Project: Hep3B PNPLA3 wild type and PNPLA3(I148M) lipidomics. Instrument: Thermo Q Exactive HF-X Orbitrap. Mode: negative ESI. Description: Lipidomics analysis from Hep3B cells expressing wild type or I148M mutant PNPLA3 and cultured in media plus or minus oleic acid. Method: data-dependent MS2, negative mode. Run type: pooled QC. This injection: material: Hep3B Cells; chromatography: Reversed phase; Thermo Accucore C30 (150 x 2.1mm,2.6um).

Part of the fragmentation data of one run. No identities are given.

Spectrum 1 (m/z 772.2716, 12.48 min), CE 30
302.837 → 1000
62.072 → 445
597.486 → 313
253.881 → 292
701.999 → 284
292.152 → 275
414.917 → 260
58.891 → 259
64.025 → 245
421.714 → 244
154.170 → 232

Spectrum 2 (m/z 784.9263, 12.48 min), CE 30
302.821 → 1000
701.925 → 628
302.841 → 561
62.068 → 544
254.823 → 439
717.363 → 424
250.858 → 422
435.034 → 379
468.277 → 377
127.125 → 368
118.127 → 355

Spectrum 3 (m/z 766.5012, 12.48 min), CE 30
331.264 → 1000
255.233 → 645
305.248 → 249
302.831 → 160
281.248 → 110
140.011 → 102
196.037 → 85
287.274 → 48
522.906 → 48
452.279 → 47
762.933 → 46
84.076 → 39
377.119 → 35
369.722 → 32

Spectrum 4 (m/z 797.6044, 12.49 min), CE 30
288.292 → 1000
302.820 → 608
302.842 → 512
241.217 → 422
717.053 → 325
701.517 → 185
466.757 → 161
286.764 → 152
766.588 → 148
454.714 → 144
174.982 → 138
129.141 → 133
277.792 → 130
85.950 → 120
91.959 → 118

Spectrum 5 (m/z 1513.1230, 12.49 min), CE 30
255.233 → 1000
302.836 → 282
256.236 → 227
717.931 → 69
717.991 → 57
718.542 → 49
108.552 → 46
1358.297 → 45
150.456 → 43
480.309 → 43
526.566 → 41
372.704 → 40
338.009 → 40
620.079 → 39
107.394 → 39
140.003 → 39

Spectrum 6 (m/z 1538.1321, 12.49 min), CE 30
255.233 → 1000
281.248 → 235
302.833 → 114
744.552 → 56
480.308 → 47
718.539 → 39
1383.175 → 38
900.246 → 33
168.042 → 33
919.877 → 33
1133.295 → 31
377.289 → 29
606.716 → 26

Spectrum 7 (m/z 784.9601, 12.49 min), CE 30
302.828 → 1000
702.494 → 393
182.203 → 282
332.811 → 256
281.207 → 250
244.196 → 250
134.028 → 216
59.997 → 216

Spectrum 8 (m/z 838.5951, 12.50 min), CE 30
302.828 → 1000
62.074 → 424
702.571 → 402
91.915 → 229
303.232 → 223
372.681 → 220
463.057 → 220
298.333 → 216

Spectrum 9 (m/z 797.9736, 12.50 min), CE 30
288.293 → 1000
302.834 → 757
241.216 → 383
703.784 → 223
338.256 → 163
771.450 → 162
416.087 → 159

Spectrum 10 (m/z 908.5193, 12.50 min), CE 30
302.829 → 1000
702.732 → 286
464.761 → 251
377.323 → 243
293.742 → 232
869.131 → 224
155.088 → 215
277.340 → 209
177.987 → 184
121.082 → 180

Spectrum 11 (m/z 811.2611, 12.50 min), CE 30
302.838 → 1000
703.841 → 449
302.817 → 414
466.028 → 293
81.080 → 290
56.918 → 284
193.996 → 284
142.161 → 266
202.219 → 266
277.216 → 264
90.882 → 263
97.952 → 258
192.851 → 257
294.133 → 233

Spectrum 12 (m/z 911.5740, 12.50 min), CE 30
302.827 → 1000
703.826 → 429
269.699 → 227
331.197 → 223
871.966 → 216
526.576 → 207
907.946 → 205
707.754 → 203
598.220 → 202
294.865 → 192
64.027 → 177

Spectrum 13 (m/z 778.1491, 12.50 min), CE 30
255.233 → 1000
480.311 → 25
168.042 → 21

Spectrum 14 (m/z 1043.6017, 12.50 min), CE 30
302.835 → 1000
718.711 → 296
412.399 → 140
93.103 → 138
94.858 → 135
473.069 → 134
349.314 → 132
406.478 → 132
409.374 → 132
393.436 → 123
210.774 → 117
133.975 → 112
151.154 → 110

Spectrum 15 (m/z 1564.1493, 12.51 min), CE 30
255.233 → 1000
281.248 → 677
744.556 → 115
302.822 → 108
302.843 → 58
702.753 → 58
925.383 → 43
178.248 → 42
822.727 → 41
402.959 → 40
143.842 → 38
168.042 → 35
451.056 → 34
145.994 → 33
108.192 → 31
139.453 → 30
144.483 → 29

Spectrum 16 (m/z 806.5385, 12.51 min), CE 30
255.233 → 1000
256.236 → 956
282.252 → 679
281.249 → 648
257.239 → 289
283.255 → 257
168.043 → 88
302.827 → 88
507.329 → 47
224.070 → 34
508.331 → 31
227.202 → 29
449.765 → 29
81.917 → 26
448.867 → 25
702.251 → 25
561.667 → 25
751.365 → 24

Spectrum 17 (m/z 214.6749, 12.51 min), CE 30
70.508 → 1000
199.781 → 966
199.620 → 957
184.275 → 945
62.502 → 933
57.544 → 929
65.322 → 922
75.245 → 893
61.491 → 877
109.988 → 875
111.452 → 868
102.937 → 861
75.448 → 846
61.879 → 759

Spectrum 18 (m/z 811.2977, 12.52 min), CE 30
302.828 → 1000
674.678 → 324
363.897 → 314
283.264 → 311
62.075 → 306
89.104 → 272
667.961 → 259
674.130 → 243
535.186 → 233
420.727 → 226
398.878 → 218
103.108 → 201

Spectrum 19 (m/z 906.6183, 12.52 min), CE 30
281.249 → 1000
302.822 → 453
357.280 → 372
302.841 → 295
702.153 → 255
696.876 → 234
620.446 → 201
436.097 → 200
89.047 → 199
701.799 → 193
604.020 → 190
610.196 → 186
567.779 → 184
464.526 → 184
226.272 → 179
518.434 → 171
165.828 → 170

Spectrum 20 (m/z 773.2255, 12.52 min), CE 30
302.820 → 1000
718.764 → 752
302.842 → 737
718.832 → 400
300.949 → 230
540.550 → 230
272.949 → 227
326.971 → 218
511.028 → 208
327.927 → 198
72.883 → 191
125.835 → 188

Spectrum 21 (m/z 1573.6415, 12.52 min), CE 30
302.827 → 1000
718.899 → 428
1391.233 → 178
1475.356 → 176
889.328 → 172
1090.601 → 160
377.219 → 158
235.641 → 152
1403.766 → 149
145.479 → 134
539.344 → 128
169.630 → 125
250.436 → 118
189.154 → 108
266.440 → 106

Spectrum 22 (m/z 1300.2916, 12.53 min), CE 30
302.820 → 1000
302.842 → 851
716.808 → 392
716.738 → 267
189.050 → 232
377.387 → 218
837.917 → 215
281.905 → 207
282.968 → 206
355.266 → 206
295.785 → 205

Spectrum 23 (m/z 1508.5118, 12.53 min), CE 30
302.832 → 1000
715.574 → 369
1311.842 → 218
228.702 → 207
148.553 → 193
142.210 → 186
776.063 → 184
118.017 → 181
108.672 → 181
157.984 → 180
239.041 → 179
279.864 → 177
170.761 → 175
165.970 → 170
238.550 → 155

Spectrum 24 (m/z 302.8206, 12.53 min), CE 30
302.822 → 1000
62.074 → 412
161.050 → 280
192.974 → 269

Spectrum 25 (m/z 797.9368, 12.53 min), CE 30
302.837 → 1000
288.293 → 933
322.720 → 298
762.691 → 294
702.516 → 275
318.383 → 263
111.857 → 260
383.039 → 255
162.130 → 252
298.156 → 246
62.074 → 244
283.911 → 228

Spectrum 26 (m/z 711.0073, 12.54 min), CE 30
302.827 → 1000
62.078 → 338
607.038 → 246
295.068 → 240
83.116 → 237
701.979 → 214
51.967 → 193
122.112 → 189

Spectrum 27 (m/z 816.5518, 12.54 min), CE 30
309.279 → 1000
293.249 → 579
302.823 → 498
327.233 → 481
281.248 → 362
283.244 → 341
701.804 → 311
279.232 → 307
62.073 → 207
319.880 → 160
62.054 → 152
85.031 → 149

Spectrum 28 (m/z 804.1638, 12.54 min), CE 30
255.233 → 1000
281.248 → 848
168.042 → 47
506.325 → 21

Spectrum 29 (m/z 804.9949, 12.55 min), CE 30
255.233 → 1000
281.248 → 861
282.252 → 56
256.236 → 49
168.042 → 49
224.069 → 30

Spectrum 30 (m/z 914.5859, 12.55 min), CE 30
302.835 → 1000
720.929 → 338
676.475 → 132
533.471 → 131
368.779 → 131
428.793 → 128
567.439 → 125
904.362 → 120
97.114 → 116
78.084 → 111
196.152 → 109
87.872 → 103

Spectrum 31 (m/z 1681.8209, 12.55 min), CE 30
302.830 → 1000
702.362 → 296
1294.459 → 294
1315.281 → 266
1059.845 → 242
1377.910 → 233
591.169 → 231
702.299 → 225
272.175 → 224
1103.755 → 224
590.632 → 223
398.797 → 205
117.460 → 191
153.959 → 190
273.422 → 189
530.098 → 186
300.674 → 184
549.338 → 182

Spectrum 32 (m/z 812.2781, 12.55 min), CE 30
283.264 → 1000
302.823 → 718
305.249 → 304
62.078 → 298
702.297 → 284
691.218 → 258
152.995 → 244
78.958 → 239
234.749 → 236

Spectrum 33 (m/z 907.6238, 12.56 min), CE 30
302.824 → 1000
282.252 → 334
281.249 → 325
703.249 → 271
703.319 → 260
732.313 → 245
424.926 → 240
214.806 → 239
610.162 → 239
342.384 → 231
99.920 → 224
635.456 → 224

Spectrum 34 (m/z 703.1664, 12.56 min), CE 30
302.822 → 1000
302.843 → 593
438.414 → 298
501.024 → 262
513.388 → 248
210.964 → 247
400.673 → 241
289.980 → 234
218.209 → 226
167.911 → 226
260.089 → 223
85.055 → 221
155.951 → 221

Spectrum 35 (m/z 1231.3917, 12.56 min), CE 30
302.839 → 1000
302.818 → 498
790.857 → 372
878.248 → 332
841.840 → 322
465.830 → 314
299.705 → 308
857.612 → 306
156.999 → 295
774.174 → 291
327.920 → 290
167.954 → 276
268.120 → 253

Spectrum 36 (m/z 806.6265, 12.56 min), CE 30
255.233 → 1000
281.248 → 872
256.236 → 861
282.252 → 844
283.255 → 365
257.239 → 277
168.042 → 94
302.834 → 51
224.069 → 36
746.560 → 33
169.046 → 21

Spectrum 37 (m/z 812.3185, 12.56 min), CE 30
302.841 → 1000
302.819 → 802
283.265 → 791
718.914 → 552
152.995 → 490
718.980 → 386
457.781 → 273
305.248 → 250
90.096 → 177

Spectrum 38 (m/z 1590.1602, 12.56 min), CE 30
281.249 → 1000
302.832 → 322
255.233 → 307
719.032 → 81
719.106 → 73
347.041 → 48
607.367 → 43
129.881 → 40
858.513 → 40
203.659 → 38
258.276 → 37
268.949 → 37
120.479 → 36
200.194 → 35
121.881 → 31

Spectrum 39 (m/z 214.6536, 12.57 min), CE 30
53.968 → 1000
56.024 → 942
152.948 → 859
64.029 → 822

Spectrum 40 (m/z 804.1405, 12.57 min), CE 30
281.248 → 1000
255.233 → 969
224.069 → 39
302.820 → 38
168.043 → 31
302.842 → 30
506.325 → 26

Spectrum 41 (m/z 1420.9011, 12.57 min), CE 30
302.831 → 1000
714.227 → 296
714.303 → 266
1363.361 → 161
985.216 → 156
893.397 → 155
857.033 → 146
373.758 → 140
1113.439 → 136
757.541 → 134
202.919 → 129
165.191 → 122
332.057 → 121
219.155 → 119
150.807 → 119
159.878 → 116

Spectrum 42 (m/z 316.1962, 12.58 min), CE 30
302.823 → 1000
189.958 → 343
62.056 → 304
101.957 → 302
142.088 → 300
194.973 → 295
149.193 → 288

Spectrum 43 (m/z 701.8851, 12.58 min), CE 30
214.023 → 1000
691.116 → 248
507.488 → 242
302.835 → 214
275.285 → 202
214.046 → 198
162.185 → 193

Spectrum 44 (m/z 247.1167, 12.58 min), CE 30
62.144 → 1000
64.408 → 622
60.565 → 564
64.406 → 546
120.303 → 544
105.314 → 509
54.218 → 494
121.596 → 491
130.911 → 476
51.240 → 426

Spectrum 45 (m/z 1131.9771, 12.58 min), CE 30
302.833 → 1000
814.721 → 194
973.210 → 189
188.886 → 187
707.336 → 177
1021.648 → 175
386.364 → 171
951.925 → 166
304.282 → 158
440.314 → 155
137.152 → 154
142.139 → 150

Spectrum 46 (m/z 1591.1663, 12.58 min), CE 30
281.248 → 1000
255.233 → 331
282.252 → 240
302.825 → 119
256.236 → 84
706.183 → 47
168.043 → 35
745.559 → 34
109.532 → 30
215.022 → 30
506.327 → 28
164.923 → 27
1281.885 → 26
346.218 → 26
530.281 → 26
836.176 → 25
135.106 → 25
581.466 → 24

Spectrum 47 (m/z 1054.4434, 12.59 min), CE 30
302.830 → 1000
776.198 → 185
387.870 → 180
705.828 → 176
619.302 → 173
293.846 → 169
467.838 → 164
570.654 → 162
165.959 → 158
384.192 → 145

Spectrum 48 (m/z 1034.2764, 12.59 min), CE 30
302.831 → 1000
705.794 → 255
781.711 → 192
646.208 → 190
302.813 → 188
736.704 → 188
477.137 → 182
445.058 → 180
114.882 → 177
605.586 → 166
376.963 → 164
304.996 → 161
320.264 → 158
93.004 → 151

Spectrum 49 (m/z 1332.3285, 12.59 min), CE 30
302.829 → 1000
702.122 → 350
1231.126 → 310
984.640 → 281
251.809 → 272
430.822 → 262
117.835 → 259
119.837 → 228
98.072 → 218

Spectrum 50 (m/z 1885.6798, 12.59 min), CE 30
302.829 → 1000
713.338 → 324
306.420 → 141
1245.243 → 141
240.460 → 140
303.056 → 140
1235.255 → 139
230.057 → 135
574.900 → 132
470.912 → 126

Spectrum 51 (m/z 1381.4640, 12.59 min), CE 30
302.841 → 1000
302.818 → 752
721.892 → 515
370.667 → 174
386.947 → 159
265.977 → 155
258.781 → 153
214.953 → 141

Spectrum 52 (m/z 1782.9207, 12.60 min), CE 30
302.835 → 1000
721.992 → 218
1312.428 → 158
721.920 → 153
1665.611 → 152
1391.991 → 139
908.908 → 136
1119.337 → 135
166.942 → 127
347.689 → 122
327.449 → 118
365.106 → 115
140.725 → 112
174.525 → 111
327.491 → 111
510.151 → 110
228.341 → 109
591.786 → 109

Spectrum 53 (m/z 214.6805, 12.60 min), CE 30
80.975 → 1000
99.055 → 989

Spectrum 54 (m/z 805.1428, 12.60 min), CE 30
281.248 → 1000
255.233 → 869
282.252 → 396
256.236 → 280
168.042 → 54
214.894 → 27
224.069 → 26
480.310 → 22

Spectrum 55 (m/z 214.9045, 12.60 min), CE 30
58.075 → 1000
133.812 → 871
52.107 → 859
50.079 → 824
110.400 → 815
56.923 → 812
195.315 → 809
100.414 → 809
56.367 → 776

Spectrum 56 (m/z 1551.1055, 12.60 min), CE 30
283.264 → 1000
327.233 → 600
283.243 → 386
214.889 → 385
284.267 → 226
676.379 → 185
302.834 → 167
855.028 → 165
196.037 → 162
681.393 → 162
647.244 → 155
254.616 → 149
193.037 → 143
447.743 → 140
115.873 → 139
854.045 → 138
538.325 → 137
160.622 → 132

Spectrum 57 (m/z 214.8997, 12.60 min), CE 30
192.077 → 1000
184.110 → 951
125.852 → 900
184.806 → 899
144.945 → 881
89.947 → 864
140.057 → 807

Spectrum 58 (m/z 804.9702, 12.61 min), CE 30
281.248 → 1000
255.233 → 782
282.252 → 62
256.236 → 41
168.042 → 35
224.068 → 29
302.826 → 22

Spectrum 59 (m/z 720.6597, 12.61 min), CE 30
302.832 → 1000
256.237 → 476
255.233 → 473
718.816 → 251
294.314 → 118
596.418 → 118
379.272 → 113
323.157 → 109
424.359 → 106
457.833 → 103
347.066 → 100
128.958 → 95

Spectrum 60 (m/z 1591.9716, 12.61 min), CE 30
281.249 → 1000
282.252 → 464
255.233 → 323
213.756 → 109
256.236 → 75
213.744 → 72
302.835 → 54
718.203 → 51
256.762 → 48
236.185 → 46
658.126 → 45
1393.749 → 44
227.154 → 43
926.300 → 43
128.676 → 43
163.066 → 42
172.688 → 41
113.838 → 41
